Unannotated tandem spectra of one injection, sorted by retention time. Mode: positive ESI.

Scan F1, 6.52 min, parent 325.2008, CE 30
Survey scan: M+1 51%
55.0023(874)  61.0527(912)  63.9542(985)  91.9182(864)  101.0607(869)  112.0170(863)  148.0868(886)  151.9505(966)  214.8337(884)  316.7770(999)

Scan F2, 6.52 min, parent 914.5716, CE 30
105.0882(281)  123.1174(380)  174.1966(283)  184.0737(999)

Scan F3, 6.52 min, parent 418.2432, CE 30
52.3264(859)  63.4511(954)  64.5685(960)  123.0795(999)  176.8539(879)  205.6087(964)

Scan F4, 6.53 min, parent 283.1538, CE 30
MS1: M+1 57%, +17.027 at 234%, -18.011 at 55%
91.5626(999)  196.4985(937)

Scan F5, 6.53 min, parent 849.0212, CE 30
131.0852(32)  146.9816(621)  184.0732(60)  359.2574(30)  487.2218(64)  643.4721(39)  665.4537(999)  666.4573(522)  789.4457(164)  790.4504(93)

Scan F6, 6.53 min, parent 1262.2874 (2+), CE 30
665.4532(999)  666.4590(576)  667.4611(140)  789.4473(436)  790.4493(266)  848.5212(437)  849.5241(285)  850.5313(94)  1189.2494(55)  1724.4279(56)

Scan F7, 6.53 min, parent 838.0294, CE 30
124.9998(25)  146.9818(46)  184.0731(999)  524.3137(45)  665.4523(72)  666.4580(31)  789.4433(23)

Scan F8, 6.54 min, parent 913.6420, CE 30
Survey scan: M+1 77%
98.8279(264)  184.0738(999)  261.5103(270)

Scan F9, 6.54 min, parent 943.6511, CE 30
124.9997(43)  129.9005(26)  172.9923(24)  184.0732(999)  300.0144(95)  301.0124(50)  366.4077(29)  524.3121(146)  525.3163(72)  826.5385(52)

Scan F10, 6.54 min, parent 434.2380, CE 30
54.8303(910)  55.0033(999)  55.8331(904)  80.0792(955)  86.5009(912)  93.5301(944)  112.3297(866)  124.3753(838)  151.6147(870)  157.3316(885)

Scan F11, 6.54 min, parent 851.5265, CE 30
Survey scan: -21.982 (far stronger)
146.9814(571)  184.0730(999)  295.8391(99)  356.7443(108)  666.4598(274)  667.4569(450)  668.4624(919)  792.4532(214)  825.3058(107)

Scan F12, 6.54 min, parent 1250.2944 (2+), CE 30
184.0730(999)  185.0773(82)  524.3142(272)  525.3197(127)  665.4510(274)  666.4584(225)  789.4548(81)  790.4471(110)  848.5139(100)  849.5217(134)

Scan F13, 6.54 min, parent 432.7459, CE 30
67.1722(205)  71.2346(246)  86.0209(218)  341.1790(999)

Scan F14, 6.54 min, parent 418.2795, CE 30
51.6029(739)  95.2298(954)  133.7186(999)  134.3204(757)  200.1228(862)  297.2361(807)

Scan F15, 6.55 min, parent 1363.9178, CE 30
184.0737(999)  202.0861(261)  821.0651(302)  1054.2432(333)  1104.6683(325)  1267.5922(302)

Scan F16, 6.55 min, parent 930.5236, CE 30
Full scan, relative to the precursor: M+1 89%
146.9817(306)  184.0734(314)  665.4556(999)  666.4655(158)  727.7461(117)  789.4530(286)  848.5229(203)

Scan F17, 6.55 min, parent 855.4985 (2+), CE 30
184.0732(999)  185.0762(102)  462.5632(82)  502.6895(81)  524.3137(794)  525.3187(293)  543.2137(76)  718.8524(77)  872.2144(74)

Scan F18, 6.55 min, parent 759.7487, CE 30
102.0911(551)  123.1174(294)  184.0737(999)  659.7143(258)  745.9874(245)

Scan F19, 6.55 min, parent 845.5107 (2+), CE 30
181.0265(97)  184.0734(486)  341.1785(201)  477.4182(108)  524.3146(999)  525.3190(213)  643.4719(141)  686.2553(147)  864.4876(211)  1166.7101(151)

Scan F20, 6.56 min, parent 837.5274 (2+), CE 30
184.0732(999)  185.0766(27)  524.3112(44)  665.4527(40)  666.4598(42)  849.5193(21)

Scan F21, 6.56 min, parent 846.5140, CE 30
125.0003(90)  181.0265(132)  184.0732(999)  341.1791(243)  462.9316(99)  524.3129(725)  525.3185(347)  686.2529(86)  710.6970(83)

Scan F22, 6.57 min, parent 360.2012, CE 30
58.9739(911)  69.6894(999)  181.0666(890)  190.4860(996)  255.8710(920)

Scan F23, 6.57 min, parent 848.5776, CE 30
146.9816(454)  184.0731(36)  359.2575(21)  487.2217(52)  643.4712(49)  665.4536(999)  666.4570(129)  789.4452(177)  790.4468(22)

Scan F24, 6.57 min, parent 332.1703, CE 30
51.4180(881)  97.6018(845)  119.3336(988)  126.7119(891)  144.5456(999)  172.0096(808)  268.3847(994)

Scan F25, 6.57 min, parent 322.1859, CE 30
58.8898(963)  61.4970(927)  88.7935(855)  106.2974(962)  110.7602(971)  162.1955(999)

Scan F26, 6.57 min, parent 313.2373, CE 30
53.4912(907)  56.1493(889)  98.5654(999)  112.0666(994)  211.1652(961)

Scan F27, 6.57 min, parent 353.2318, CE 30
67.1985(999)  76.8298(985)  78.7169(831)  122.7479(847)  160.6357(895)  166.1364(780)  303.9773(915)

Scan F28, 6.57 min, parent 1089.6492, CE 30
155.4998(999)  273.6231(774)  276.4610(985)

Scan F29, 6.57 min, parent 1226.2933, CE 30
146.0906(643)  184.0723(999)  202.7679(531)  274.1172(579)  1203.8981(779)

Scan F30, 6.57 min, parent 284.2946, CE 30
52.1553(324)  59.7194(323)  65.7941(318)  91.4218(314)  122.6319(349)  158.1439(357)  165.2735(389)  284.2960(999)

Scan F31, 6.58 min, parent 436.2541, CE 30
50.9272(955)  216.9892(877)  288.2953(999)  358.0051(937)

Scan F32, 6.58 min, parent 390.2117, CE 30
80.1139(209)  149.0235(999)  167.0336(321)  299.2921(198)  380.2491(199)

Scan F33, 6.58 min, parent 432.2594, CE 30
52.0842(556)  78.3792(630)  79.1167(556)  341.1784(999)

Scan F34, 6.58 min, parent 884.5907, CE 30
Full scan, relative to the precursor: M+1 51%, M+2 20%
184.0731(999)  826.5389(32)

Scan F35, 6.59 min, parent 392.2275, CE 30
57.0699(133)  58.9823(113)  149.0230(999)  150.0269(374)  312.0247(99)

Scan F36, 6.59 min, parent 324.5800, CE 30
90.4654(999)  108.1731(811)  121.9487(755)  124.6523(806)  145.3844(838)  226.3151(887)

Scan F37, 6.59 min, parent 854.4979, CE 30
104.1071(45)  184.0732(999)  306.8638(38)  323.1961(41)  524.3102(279)  525.3199(76)  824.9110(37)

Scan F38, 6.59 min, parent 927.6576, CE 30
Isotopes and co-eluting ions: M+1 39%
184.0734(999)  193.6225(334)  552.6275(417)  896.6313(340)

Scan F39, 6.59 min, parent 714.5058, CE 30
130.0806(59)  184.0729(999)  449.4679(64)  545.3967(67)

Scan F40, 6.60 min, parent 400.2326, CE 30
60.1481(926)  71.0857(849)  71.7150(826)  80.4840(999)  81.3614(914)  94.8369(960)  109.7141(828)

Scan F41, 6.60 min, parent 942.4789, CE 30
184.0737(350)  208.2635(158)  300.0132(999)  438.4324(134)  524.3144(515)  673.7374(131)  855.6073(135)

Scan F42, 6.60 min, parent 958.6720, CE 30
104.0036(116)  184.0732(999)  185.0762(138)  230.9039(114)  336.0682(125)  363.8680(108)  877.9433(125)

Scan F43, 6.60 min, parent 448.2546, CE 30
202.3551(945)  262.2879(903)  322.4066(999)

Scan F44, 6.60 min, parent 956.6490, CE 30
102.0913(587)  123.1176(518)  184.0743(999)  370.4116(549)  398.1468(500)  737.9230(497)  841.6965(502)

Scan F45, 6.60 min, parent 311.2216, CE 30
57.1739(898)  66.6600(976)  227.9636(999)  244.3835(906)

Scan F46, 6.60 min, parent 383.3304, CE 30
57.0697(398)  71.0855(400)  81.0697(566)  83.0856(761)  95.0853(999)  97.1009(500)  109.1013(793)  111.1168(430)  123.1162(598)  383.3275(698)

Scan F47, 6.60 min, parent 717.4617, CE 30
76.1105(971)  221.0813(932)  467.5645(881)  547.3591(999)  579.6962(786)  622.8774(822)

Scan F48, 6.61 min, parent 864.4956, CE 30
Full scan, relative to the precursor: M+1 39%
162.9555(999)  184.0735(529)  681.4308(453)  805.4304(542)

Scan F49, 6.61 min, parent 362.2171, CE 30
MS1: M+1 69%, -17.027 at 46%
84.5723(715)  97.0652(986)  99.0439(999)  134.8192(707)

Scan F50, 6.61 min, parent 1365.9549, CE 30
184.0730(999)  826.5460(86)

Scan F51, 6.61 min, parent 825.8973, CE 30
184.0733(999)

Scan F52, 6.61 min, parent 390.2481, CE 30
85.9594(162)  149.0236(999)  167.0353(159)  246.9597(146)

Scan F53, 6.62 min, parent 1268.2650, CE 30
148.9908(55)  181.0266(86)  184.0731(999)  198.0886(80)  201.8904(55)  363.9865(118)  524.3121(940)  525.3147(281)  543.2154(66)  883.4555(64)

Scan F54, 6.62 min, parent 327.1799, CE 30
61.2396(929)  77.4596(885)  81.8128(918)  116.8341(999)  141.4852(935)

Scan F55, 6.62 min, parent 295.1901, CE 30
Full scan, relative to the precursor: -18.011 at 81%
64.3059(853)  74.7537(824)  76.1526(879)  107.0167(838)  131.3495(848)  137.4720(946)  186.2671(999)  243.3470(867)

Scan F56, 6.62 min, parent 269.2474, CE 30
50.8815(999)  51.5977(858)  73.9546(877)  76.6597(896)  78.4563(837)  92.6010(839)  109.5016(896)  134.8646(913)  203.1831(948)

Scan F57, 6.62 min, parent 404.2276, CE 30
52.2878(810)  55.1109(926)  60.4298(936)  73.1189(875)  74.4252(886)  108.4017(859)  135.5698(884)  182.9615(952)  377.7861(934)  385.3282(999)

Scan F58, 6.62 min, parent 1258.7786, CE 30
184.0738(133)  341.1792(220)  524.3143(999)  525.3160(260)  643.4705(87)  864.4841(209)  865.4795(92)  988.4879(115)  1166.7203(205)  1167.7239(138)

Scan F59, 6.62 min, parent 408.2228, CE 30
81.0541(816)  88.8899(928)  97.0643(999)  178.8593(856)

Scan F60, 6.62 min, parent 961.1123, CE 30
166.1588(817)  244.0868(471)  297.9900(377)  400.1701(391)  942.1258(592)  942.6223(999)  943.1299(879)

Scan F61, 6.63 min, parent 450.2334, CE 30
70.9026(867)  74.6869(868)  100.6380(959)  122.2176(967)  142.3553(999)  256.2662(893)  328.0479(839)  373.5718(934)

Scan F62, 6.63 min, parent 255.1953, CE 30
52.5209(971)  66.2597(884)  184.6139(907)  190.3853(999)

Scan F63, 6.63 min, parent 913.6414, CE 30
103.4197(844)  152.4694(819)  294.5501(807)  609.0817(999)  740.9202(951)

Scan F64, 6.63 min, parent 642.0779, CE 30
144.1089(749)  165.9080(759)  166.1593(845)  294.8593(956)  402.2852(928)  436.9274(817)  439.1420(999)  445.9548(831)

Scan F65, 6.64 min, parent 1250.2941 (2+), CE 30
184.0732(999)  524.3151(232)  665.4540(322)  666.4599(136)  789.4508(150)  790.4479(67)  826.5369(112)  827.5359(52)  848.5179(213)  849.5253(114)

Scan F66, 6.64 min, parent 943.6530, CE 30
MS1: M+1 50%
184.0732(999)  261.8871(24)  300.0148(74)  301.0130(63)  302.0116(54)  524.3147(95)  525.3185(57)  826.5385(48)

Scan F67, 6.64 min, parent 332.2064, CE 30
79.4933(917)  207.5872(946)  219.1829(999)

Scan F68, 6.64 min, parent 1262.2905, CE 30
146.9816(378)  665.4547(999)  666.4549(597)  667.4658(124)  789.4540(303)  790.4489(184)  791.4629(63)  848.5239(235)  849.5220(150)  850.5267(78)

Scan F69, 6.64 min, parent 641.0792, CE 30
106.3963(592)  120.5669(688)  164.2633(631)  184.0735(999)  232.9385(642)  271.5328(699)  566.0539(692)

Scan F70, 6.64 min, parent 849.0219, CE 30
91.0540(33)  146.9816(600)  184.0731(41)  359.2575(33)  487.2218(59)  643.4733(47)  665.4536(999)  666.4569(491)  789.4461(154)  790.4485(86)

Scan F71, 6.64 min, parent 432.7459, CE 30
66.9757(304)  277.0044(356)  297.0648(347)  341.1785(999)

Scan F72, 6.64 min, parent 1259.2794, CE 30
322.9526(100)  341.1767(220)  387.0072(132)  524.3151(999)  525.3193(469)  744.3135(119)  805.4180(139)  864.4783(185)  865.4819(134)

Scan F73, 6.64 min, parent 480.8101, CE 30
64.0689(999)  66.0661(920)  207.2017(883)  238.9981(979)  270.1674(949)

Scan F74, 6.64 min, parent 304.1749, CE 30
100.0499(752)  101.9973(850)  115.9344(769)  295.9503(999)

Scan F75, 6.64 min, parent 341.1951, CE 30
65.8762(877)  82.4767(999)  107.2967(939)  196.2700(943)  296.5689(904)

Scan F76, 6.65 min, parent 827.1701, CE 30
124.9996(23)  184.0733(999)  185.0765(45)

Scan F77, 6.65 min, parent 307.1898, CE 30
73.5398(987)  187.4223(999)  241.5646(943)

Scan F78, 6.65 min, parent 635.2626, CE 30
69.4513(866)  91.6774(780)  101.1558(851)  184.0742(999)  264.0878(783)

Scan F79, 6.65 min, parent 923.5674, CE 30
169.9599(835)  204.0805(806)  387.2886(999)  721.4388(949)

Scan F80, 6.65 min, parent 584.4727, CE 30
71.0986(316)  84.0808(577)  89.0595(497)  120.0573(999)  123.1172(908)  133.0854(627)  216.1231(563)  284.1844(420)  285.1842(351)  378.2873(321)

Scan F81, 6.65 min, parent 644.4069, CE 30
89.0598(999)  95.9042(720)  133.0865(761)  190.0630(724)  366.0805(729)

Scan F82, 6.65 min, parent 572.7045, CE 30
192.0679(787)  317.7556(778)  352.0659(780)  394.7906(999)

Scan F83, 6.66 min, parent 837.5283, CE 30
124.9999(27)  146.9813(86)  184.0731(999)  185.0770(45)  524.3118(69)  665.4554(149)  666.4567(51)  789.4451(35)

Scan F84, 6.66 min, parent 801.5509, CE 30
86.0962(38)  184.0731(999)  219.1741(348)

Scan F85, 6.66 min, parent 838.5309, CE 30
125.0000(33)  146.9819(30)  184.0732(999)  185.0768(34)  524.3146(37)  525.3187(23)  665.4531(39)  666.4587(33)

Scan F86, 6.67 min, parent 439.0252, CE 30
89.0598(999)  101.0597(931)  115.8934(831)  133.0735(656)  154.0415(722)  193.0810(779)  230.8157(751)

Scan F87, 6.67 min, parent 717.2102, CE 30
86.0749(379)  91.0547(362)  102.0913(653)  177.1121(361)  184.0737(999)  202.1087(699)

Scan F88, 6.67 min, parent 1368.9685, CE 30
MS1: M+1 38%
184.0733(999)  184.0933(84)  185.0770(172)  186.0778(76)  298.0201(50)  527.2845(50)  704.1628(45)  842.0765(61)

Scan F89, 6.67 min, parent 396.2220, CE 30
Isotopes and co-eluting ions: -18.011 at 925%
52.2157(835)  58.1493(871)  67.1966(786)  68.2878(817)  94.9667(953)  116.6084(810)  196.1858(999)  250.7088(800)

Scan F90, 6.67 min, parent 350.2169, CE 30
53.5957(999)  58.8670(916)  78.9988(815)  173.4354(797)  194.1929(914)  204.9980(953)  268.6335(869)

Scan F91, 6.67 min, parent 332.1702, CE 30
85.7763(803)  91.7354(711)  106.1974(849)  210.5946(900)  317.8275(999)

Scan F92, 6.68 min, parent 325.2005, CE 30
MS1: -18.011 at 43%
53.2483(739)  71.6348(693)  83.3686(612)  114.8379(631)  123.0807(900)  173.3369(692)  183.7061(783)  251.9055(999)

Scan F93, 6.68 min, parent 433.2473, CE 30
59.0605(393)  88.1118(317)  267.2690(276)  341.1792(999)

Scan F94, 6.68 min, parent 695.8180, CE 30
100.5986(999)  116.5602(969)  119.0853(936)  513.5970(989)

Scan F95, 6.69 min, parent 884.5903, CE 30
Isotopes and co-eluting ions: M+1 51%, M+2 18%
184.0731(999)  826.5312(34)

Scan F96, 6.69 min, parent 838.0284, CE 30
125.0001(27)  146.9819(48)  184.0731(999)  185.0778(28)  524.3174(25)  665.4556(38)

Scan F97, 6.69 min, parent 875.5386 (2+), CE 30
166.1589(449)  184.0740(132)  216.1229(229)  298.2025(142)  467.3143(182)  857.5475(999)  858.0522(852)  858.5526(371)  1548.9584(243)  1549.9546(244)

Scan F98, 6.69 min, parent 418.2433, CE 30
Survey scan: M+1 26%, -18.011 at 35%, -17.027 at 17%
74.0963(635)  88.1119(999)  182.9566(608)  185.9238(624)

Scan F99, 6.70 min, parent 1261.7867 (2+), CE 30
388.7621(181)  451.2846(176)  617.5179(172)  665.4569(999)  666.4565(375)  789.4459(342)  790.4510(187)  848.5217(342)  849.5308(187)

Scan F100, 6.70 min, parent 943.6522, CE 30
109.8882(125)  184.0733(999)  263.1468(140)  284.0146(116)  302.0114(362)  524.3163(242)  525.3096(139)  803.6328(135)

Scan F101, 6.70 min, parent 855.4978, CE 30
90.9774(27)  171.0524(28)  184.0731(999)  185.0763(102)  328.8644(37)  373.9579(34)  524.3165(53)  658.4520(40)

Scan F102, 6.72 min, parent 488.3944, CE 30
66.0851(426)  88.1121(999)  126.1174(420)  171.1621(361)  179.0647(409)

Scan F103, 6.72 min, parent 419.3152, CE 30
57.0697(477)  59.0603(429)  71.0857(511)  85.1010(614)  131.9076(342)  149.0237(999)  272.3018(372)  307.9713(316)

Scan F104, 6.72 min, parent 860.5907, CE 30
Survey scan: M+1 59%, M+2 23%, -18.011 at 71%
184.0733(999)  270.7070(39)  313.7075(45)  534.4451(38)  677.4981(57)  802.5341(81)

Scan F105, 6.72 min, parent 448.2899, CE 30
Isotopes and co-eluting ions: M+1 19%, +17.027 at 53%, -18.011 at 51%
55.9027(484)  67.9566(493)  88.1118(999)  179.8934(501)  201.8639(588)

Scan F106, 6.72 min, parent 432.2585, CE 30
88.1120(999)  92.0802(266)  135.0029(305)  275.1107(268)  285.3279(315)

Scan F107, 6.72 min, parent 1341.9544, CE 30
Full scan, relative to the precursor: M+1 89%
184.0731(999)  242.7331(121)  313.9278(119)  495.9022(139)  506.0779(129)

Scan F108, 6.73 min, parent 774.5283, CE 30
119.1474(76)  146.9816(114)  184.0732(999)  239.2443(77)  275.2007(90)  293.2116(253)  407.0873(90)  591.4408(117)  633.5082(396)

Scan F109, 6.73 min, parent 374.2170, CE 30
59.0606(459)  88.1122(999)  138.0945(358)  153.0932(377)  160.0518(335)  162.1568(370)  239.2733(334)  267.2725(350)

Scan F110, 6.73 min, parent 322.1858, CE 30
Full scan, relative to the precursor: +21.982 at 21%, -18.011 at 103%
70.4797(990)  94.1944(898)  177.8806(962)  179.7953(999)

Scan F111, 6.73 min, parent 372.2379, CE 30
64.2070(274)  88.1118(999)  94.7001(324)  101.5219(291)  113.0606(286)  115.2627(332)

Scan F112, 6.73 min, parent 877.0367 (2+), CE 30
166.1589(667)  184.0737(506)  216.1231(270)  809.2692(267)  857.5553(467)  858.0546(745)  858.5557(999)  859.0570(494)  1067.2744(257)  1549.9335(421)

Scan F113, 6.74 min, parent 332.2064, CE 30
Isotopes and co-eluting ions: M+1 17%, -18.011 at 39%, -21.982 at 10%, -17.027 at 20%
85.8724(999)  88.1115(908)  96.9155(893)  169.0853(986)

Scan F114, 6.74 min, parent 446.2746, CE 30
71.4276(404)  88.1120(999)  97.1525(380)  100.2246(392)  102.1274(443)  160.3809(349)  193.1161(399)  225.6007(387)

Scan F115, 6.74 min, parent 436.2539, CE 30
57.0697(227)  149.0232(999)  243.8247(198)  296.8256(196)

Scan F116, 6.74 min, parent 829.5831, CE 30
124.9997(28)  184.0731(999)  185.0766(274)  186.0774(173)  219.1743(21)

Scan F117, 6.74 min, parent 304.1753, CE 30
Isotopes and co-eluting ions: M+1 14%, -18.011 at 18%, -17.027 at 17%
112.2728(852)  116.3464(999)  164.8099(866)  237.1920(919)  244.2841(799)  246.6648(775)  258.6895(935)

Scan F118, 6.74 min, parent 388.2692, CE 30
64.5753(190)  88.1121(999)  170.1915(181)  208.6792(230)  219.6731(214)  240.7611(179)  371.5276(181)

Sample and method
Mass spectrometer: Thermo Orbitrap ID-X Tribrid
Sample: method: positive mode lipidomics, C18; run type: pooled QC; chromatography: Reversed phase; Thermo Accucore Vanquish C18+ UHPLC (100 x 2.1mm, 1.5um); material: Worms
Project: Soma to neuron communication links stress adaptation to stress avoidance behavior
